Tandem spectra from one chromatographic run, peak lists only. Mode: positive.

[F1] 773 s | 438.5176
strong (>30%): 149.0255 438.5139
medium (5-30%): 113.0036 152.9986 169.0333 170.0299 181.9585 184.0819 206.0487 226.0699 229.0927 239.9844 270.3133 271.2194 284.3080 325.2987 335.0217 339.2849

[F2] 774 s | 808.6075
strong (>30%): 184.0793
medium (5-30%): 146.9864 185.0800 603.5536 625.5359 626.5368 749.5300 750.5405 808.6107
weak (<5%): 78.9521 113.8992 125.0055 355.2085 465.2513 467.2711 478.3472 604.5547 605.5579

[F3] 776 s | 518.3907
strong (>30%): 305.1414 361.2034 417.2675 418.2759 473.3299
medium (5-30%): 181.0346 241.0542 307.1164 307.1629 354.2087 362.2071 416.5111 417.1726 418.3468 419.2780 473.4641 474.3313 513.9312

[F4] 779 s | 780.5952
strong (>30%): 184.0783
medium (5-30%): 146.9874 185.0809 389.3131 577.5339 599.5179 639.5969
weak (<5%): 123.1266 186.0837 256.1270 264.2742 307.3039 392.3005 455.2331 597.5002 640.5862 723.5126 777.6436

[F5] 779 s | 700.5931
strong (>30%): 184.0785 264.2766 265.2783 282.2870
medium (5-30%): 109.1022 184.2335 223.1083 247.2437 252.2762 256.2789 257.2736 257.9467 262.2232 264.0968 331.0270 444.3440 491.5081 683.5822

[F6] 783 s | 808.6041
strong (>30%): 184.0787
medium (5-30%): 125.0028 146.9869 603.5483 625.5336 626.5319 749.5289 750.5330 808.6025
weak (<5%): 80.9853 147.9893 148.9849 208.0027 269.2414 465.2479 604.5482 751.5213 806.5959

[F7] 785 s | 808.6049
strong (>30%): 184.0785
medium (5-30%): 146.9857 603.5494 625.5312 626.5357 806.5866 808.6019
weak (<5%): 98.9900 107.0878 125.0031 145.1761 184.1272 469.2721 480.2255 504.3579 512.2681 749.5276 750.5300

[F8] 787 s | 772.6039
strong (>30%): 184.0783
medium (5-30%): 95.0876 125.0026 163.8581 185.0842 264.2754 337.2827 339.2990 415.1767 631.5850 772.6104
weak (<5%): 121.1080 133.0989 195.0109 292.0179 318.8412 338.2839 424.7373

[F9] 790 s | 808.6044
strong (>30%): 184.0786
medium (5-30%): 146.9856 185.0799 625.5350 808.6079
weak (<5%): 125.0032 208.0063 300.1483 381.0202 575.5511 604.5545 605.5645 626.5377 745.5112 749.5291 750.5370 751.5331 806.5934

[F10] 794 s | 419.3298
strong (>30%): 149.0283
medium (5-30%): 121.0338 131.0089 133.9765 142.9861 163.0272 166.0411 168.9972 171.0015 174.9944 177.0236 184.0762 199.0316 201.1756 204.9600 241.0787 275.0696 417.2534

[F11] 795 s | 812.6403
strong (>30%): 184.0788
medium (5-30%): 95.0878 125.0058 185.0826 208.0028 629.5656 812.6423
weak (<5%): 46.9083 103.0539 171.0476 184.9146 219.1656 465.7963 728.1698 750.5433 808.6136 809.6010 810.6334

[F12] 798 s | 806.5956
strong (>30%): 184.0796
medium (5-30%): 146.9884 185.0804 745.4831 745.5294 804.5723 806.5867
weak (<5%): 125.0024 166.0930 184.1240 208.0052 361.7847 599.5311 600.5285 621.4981 622.5084 623.5082 625.5367

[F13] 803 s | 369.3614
strong (>30%): 105.0705 109.1036 133.1056 135.1209 147.1211 161.1363 175.1516 203.1905 369.3620
medium (5-30%): 95.0895 119.0889 121.1043 145.1044 162.1386 193.1979 215.1850 229.2027 259.2491

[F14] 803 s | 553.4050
strong (>30%): 313.1896 553.4046
medium (5-30%): 95.0867 144.9942 252.2732 263.2043 282.2860 298.3210 300.3021 301.2998 313.2342 314.1919 315.1953 506.3061
weak (<5%): 227.0029 253.0855 264.2765 293.8105

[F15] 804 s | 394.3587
strong (>30%): 394.3580
medium (5-30%): 134.1006
weak (<5%): 133.0918 135.1049 252.1804 322.2631 323.2689 324.2752

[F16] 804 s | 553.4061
strong (>30%): 313.1900 314.1927 553.4036
medium (5-30%): 263.2028 264.2108 282.2853 300.3033 315.1848
weak (<5%): 161.8464 225.1171 262.2266 264.2701 265.2805 298.3152 312.1793 313.2492 316.1877 537.4737

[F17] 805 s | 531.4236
strong (>30%): 105.0031 345.2219
medium (5-30%): 107.0000 111.1221 127.1066 133.0140 177.0333 195.0398 203.1198 229.8993 251.1617 253.1296 338.2671 365.1176 408.7695 444.9016 489.3953 529.4150

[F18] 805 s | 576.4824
strong (>30%): 105.0030 345.2216
medium (5-30%): 106.0066 107.0006 111.1186 123.0142 127.1514 159.0160 177.0252 185.1034 196.0488 241.2221 273.1929 291.2042 324.2842 346.2208 531.4202 532.4245

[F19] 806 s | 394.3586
strong (>30%): 394.3585
medium (5-30%): 134.1003
weak (<5%): 106.0675 135.1041 282.2292 322.2638 323.2687 324.2725

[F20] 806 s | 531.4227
strong (>30%): 105.0036
medium (5-30%): 150.1082 158.9663 169.1960 177.0286 211.0344 241.2222 251.2010 255.1832 262.2652 285.8110 335.3159 345.2159 346.2303 363.2437 404.7124 511.0724 528.3283

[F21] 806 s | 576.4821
strong (>30%): 105.0036 111.1204 177.0256 345.2200 531.4213
medium (5-30%): 91.0018 104.9063 123.0135 125.1310 126.1381 158.9738 171.0212 195.1508 273.1925 274.2008 291.2072 346.2157 533.4298

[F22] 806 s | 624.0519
strong (>30%): 622.0480
medium (5-30%): 478.0020 540.0210
weak (<5%): 269.9439 289.9534 290.9373 331.9639 351.9715 393.9805 413.9908 415.9825 456.0004 457.9925 476.0092 541.0269 558.0350 559.0348 624.0511

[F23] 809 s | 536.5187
strong (>30%): 262.2606 263.2638
medium (5-30%): 250.2606 264.2760 265.2816 280.2722 282.2827
weak (<5%): 95.0877 101.0756 123.1202 177.0896 251.2681 252.2757 256.2661 281.2712 488.4989 493.4144 519.5165

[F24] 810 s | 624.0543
strong (>30%): 622.0482
medium (5-30%): 478.0049 540.0213
weak (<5%): 290.9346 311.9567 329.9700 331.9651 351.9698 353.9672 373.9760 393.9823 413.9887 415.9855 455.9994 476.0076 478.9973 558.0357 624.0524

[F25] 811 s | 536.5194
strong (>30%): 262.2599 264.2750
medium (5-30%): 250.2606 252.2751 256.2706 263.2646 265.2816 280.2726 283.2951
weak (<5%): 110.1207 136.8726 163.1546 236.2429 250.9869 262.1623 282.2861 425.4218 478.3287

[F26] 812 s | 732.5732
strong (>30%): 184.0788
medium (5-30%): 185.0818 247.2502 307.3112 339.2988 340.3033 392.2988 732.5717
weak (<5%): 125.0038 139.1119 149.1405 191.1891 265.2658 289.0464 309.3157 313.3492 341.3032 366.3038

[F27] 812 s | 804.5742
strong (>30%): 146.9854 184.0797 621.5044 746.5067 804.5762
medium (5-30%): 109.1300 117.0776 117.0991 186.0839 233.1813 269.2388 313.2824 315.2876 603.5624 622.5094 623.5037 745.4902 747.5065

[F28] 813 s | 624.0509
strong (>30%): 622.0481
medium (5-30%): 478.0034 540.0212 558.0320
weak (<5%): 125.9936 269.9444 290.9343 291.9462 331.9641 333.9583 351.9695 393.9832 413.9862 415.9822 456.0014 476.0063 541.0275 624.0515

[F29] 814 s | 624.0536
strong (>30%): 622.0487
medium (5-30%): 478.0036 540.0228
weak (<5%): 125.9948 290.9349 291.9453 331.9636 351.9699 393.9826 413.9892 415.9880 456.0031 476.0106 541.0236 558.0340 624.0546

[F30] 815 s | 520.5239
strong (>30%): 250.2620 264.2778
medium (5-30%): 111.0867 113.0035 121.1038 125.1023 181.9826 229.0777 236.2411 238.2616 240.8289 252.2835 260.1326 262.2546 265.2763 268.2685 381.1486 517.3661

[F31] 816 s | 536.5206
strong (>30%): 264.2767
medium (5-30%): 252.2737 262.2586 265.2799 282.2860
weak (<5%): 103.8869 169.0283 183.0622 253.2832 256.2663 256.3027 263.2694 264.1911 280.2705 281.7564 283.2872 363.8038 502.5186

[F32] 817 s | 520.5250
strong (>30%): 250.2617 264.2772
medium (5-30%): 127.0420 156.1771 157.1100 169.0306 184.0761 238.2637 252.2771 253.2782 264.3144 265.2801 268.2721 282.2845 473.3822 506.4901 518.4060 520.5281

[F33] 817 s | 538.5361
strong (>30%): 264.2770
medium (5-30%): 252.2762 265.2801 282.2870
weak (<5%): 135.1243 253.2757 256.2726 257.2792 262.2648 266.2827 280.2681 283.2909 490.5076 502.5150 503.5267 520.5238 522.5363

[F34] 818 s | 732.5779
strong (>30%): 184.0791 339.3013
medium (5-30%): 95.0879 125.0074 138.0619 163.0224 185.0813 247.2539 308.3034 339.3365 340.3029 341.0523 367.3418 494.3386 494.4139 523.4249 590.5769 592.8967

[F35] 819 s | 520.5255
strong (>30%): 250.2603 264.2763
medium (5-30%): 104.1121 149.1345 184.0787 190.0178 238.2611 251.2553 252.2785 254.2798 265.2806 265.3125 266.2763 268.2715 282.2872 283.2886 368.1523 457.1240

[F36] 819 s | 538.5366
strong (>30%): 264.2767
medium (5-30%): 252.2757 265.2798 282.2880
weak (<5%): 253.2799 256.2712 266.2799 283.2922 490.5076 520.5237 521.5247

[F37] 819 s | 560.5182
strong (>30%): 560.5201
medium (5-30%): 105.0390 165.0924 241.0580 253.2822 261.1694 262.2757 264.2846 265.2198 270.1862 334.1385 345.1025 347.1772 395.2520 478.5169 496.4670 540.5351 557.5167

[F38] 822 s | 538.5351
strong (>30%): 264.2772
medium (5-30%): 252.2759 265.2802 282.2878
weak (<5%): 109.1045 236.2438 253.2808 256.2752 264.2314 265.3249 266.2814 283.2914 284.2957 520.5245

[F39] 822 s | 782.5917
strong (>30%): 184.0794
medium (5-30%): 125.0022 146.9869 185.0828 597.5022 598.5042 721.5022 780.5787
weak (<5%): 108.0222 129.9239 137.1383 147.1209 184.0213 186.0819 223.1033 392.3372 445.1843 722.4854

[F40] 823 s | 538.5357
strong (>30%): 264.2772
medium (5-30%): 252.2768 265.2802 282.2878
weak (<5%): 253.2807 256.2706 266.2844 283.2912 284.2979 520.5233

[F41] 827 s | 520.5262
strong (>30%): 264.2769
medium (5-30%): 252.2742 265.2812 282.2871 283.2905 520.5251
weak (<5%): 107.0892 121.1238 135.1243 188.9017 195.0045 199.1597 247.2480 253.2796 256.1059 256.2741 266.2831 503.5150

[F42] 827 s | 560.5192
strong (>30%): 560.5182
medium (5-30%): 262.2587 264.2789 272.9381 396.1816 429.4797
weak (<5%): 185.1421 215.1295 224.9570 398.4560 447.2587 481.4135 526.6777 532.9874 555.4774 557.3342 558.1511 558.4222

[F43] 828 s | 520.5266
strong (>30%): 264.2773
medium (5-30%): 252.2782 265.2805 282.2881
weak (<5%): 97.1068 121.1035 135.1221 178.0201 236.2461 239.2394 253.2788 254.2771 256.2737 266.2819 283.2886 490.5211 502.5164 520.5252

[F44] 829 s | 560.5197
strong (>30%): 560.5188
medium (5-30%): 223.1035 252.2840 262.2597 539.9817
weak (<5%): 176.9951 177.1089 265.1686 280.2695 344.1437 360.7984 362.2611 382.9720 392.2982 495.0295 541.3961 557.5740 558.8703

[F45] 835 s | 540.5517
strong (>30%): 264.2770
medium (5-30%): 252.2768 253.2793 256.2725 265.2801 266.2905 267.2925 282.2902 283.2918 284.3054 285.3072 522.5417 523.5422
weak (<5%): 95.0872 254.2883 302.3147 504.5259 524.5534

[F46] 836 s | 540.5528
strong (>30%): 264.2775 266.2920 284.3038 522.5420
medium (5-30%): 252.2777 254.2917 256.2718 257.2722 265.2814 267.2948 282.2881 285.3087 302.3134 503.5222 520.5223 522.6053 523.5433
weak (<5%): 504.5336

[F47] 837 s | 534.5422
strong (>30%): 264.2778
medium (5-30%): 101.0781 140.0779 144.0845 169.0333 177.1328 181.0914 202.9000 229.1025 252.2750 256.2745 278.2938 282.2882 283.2843 334.1648 406.7928 502.5325 532.4919

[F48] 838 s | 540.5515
strong (>30%): 256.2708 264.2775 265.2792 266.2933 284.3020 522.5388
medium (5-30%): 236.2427 252.2766 257.2722 282.2909 285.3102 285.3452 302.3132 327.2310 504.5273 521.5261 523.5427 540.5543

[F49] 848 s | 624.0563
strong (>30%): 622.0528
medium (5-30%): 478.0065 540.0246
weak (<5%): 247.9395 289.9509 291.9435 331.9677 351.9739 393.9867 413.9883 415.9835 456.0054 456.0558 476.0098 541.0255 558.0353 622.2003 624.0571

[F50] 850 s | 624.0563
strong (>30%): 622.0513
medium (5-30%): 478.0075 540.0256 558.0364
weak (<5%): 245.9443 248.9892 269.9454 331.9651 351.9711 393.9856 413.9886 415.9895 455.9991 457.0043 458.0002 476.0125 541.0285 624.0571

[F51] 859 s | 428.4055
strong (>30%): 428.4052
medium (5-30%): 154.0247 158.9707 167.1847 175.1658 187.0962 190.9139 191.1859 202.0358 204.0753 233.1597 247.2469 273.1670 294.9428 338.3626 361.1183 371.1827 383.3094

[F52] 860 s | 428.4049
strong (>30%): 428.4041
medium (5-30%): 119.0903 124.0898 127.1039 141.0194 154.9738 158.9710 163.0014 169.0045 174.9900 190.9088 193.0157 289.1417 320.7902 384.2994 412.3803 413.3901 426.3220

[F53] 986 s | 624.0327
strong (>30%): 622.0288
medium (5-30%): 477.9882 540.0059
weak (<5%): 289.9430 331.9549 351.9599 393.9699 413.9778 415.9718 455.9870 457.9807 475.9928 541.0065 558.0168 624.0315

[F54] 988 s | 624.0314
strong (>30%): 622.0289
medium (5-30%): 477.9880 540.0051
weak (<5%): 125.9927 289.9420 331.9532 351.9572 393.9694 413.9742 415.9716 455.9871 475.9924 541.0052 558.0152 624.0316

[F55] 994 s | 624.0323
strong (>30%): 622.0289
medium (5-30%): 540.0051
weak (<5%): 289.9440 331.9522 351.9580 393.9691 413.9761 415.9711 455.9866 457.9828 475.9928 477.9885 541.0068 558.0156 624.0325

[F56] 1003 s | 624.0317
strong (>30%): 622.0287
medium (5-30%): 540.0041
weak (<5%): 289.9411 331.9527 351.9585 393.9693 413.9757 415.9713 455.9854 475.9920 477.9875 541.0075 558.0142 559.0180 624.0317

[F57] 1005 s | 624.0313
strong (>30%): 622.0287
medium (5-30%): 477.9877 540.0040
weak (<5%): 269.9354 289.9430 331.9528 351.9588 393.9702 413.9766 415.9724 455.9859 457.9814 475.9915 541.0076 558.0140 624.0311

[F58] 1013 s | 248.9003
strong (>30%): 115.9582
medium (5-30%): 113.9865 124.0858 125.0891 133.9671 140.9161 146.9044 167.9131 174.8972 177.9095 180.9160 185.9265 191.9477 194.8669 195.0667 203.9342 208.8816 229.8707

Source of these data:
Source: Homo sapiens
Mass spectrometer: maXis
Study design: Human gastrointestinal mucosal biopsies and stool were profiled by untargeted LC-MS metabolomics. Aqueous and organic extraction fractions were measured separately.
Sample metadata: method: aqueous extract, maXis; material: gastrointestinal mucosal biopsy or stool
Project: Human dataset
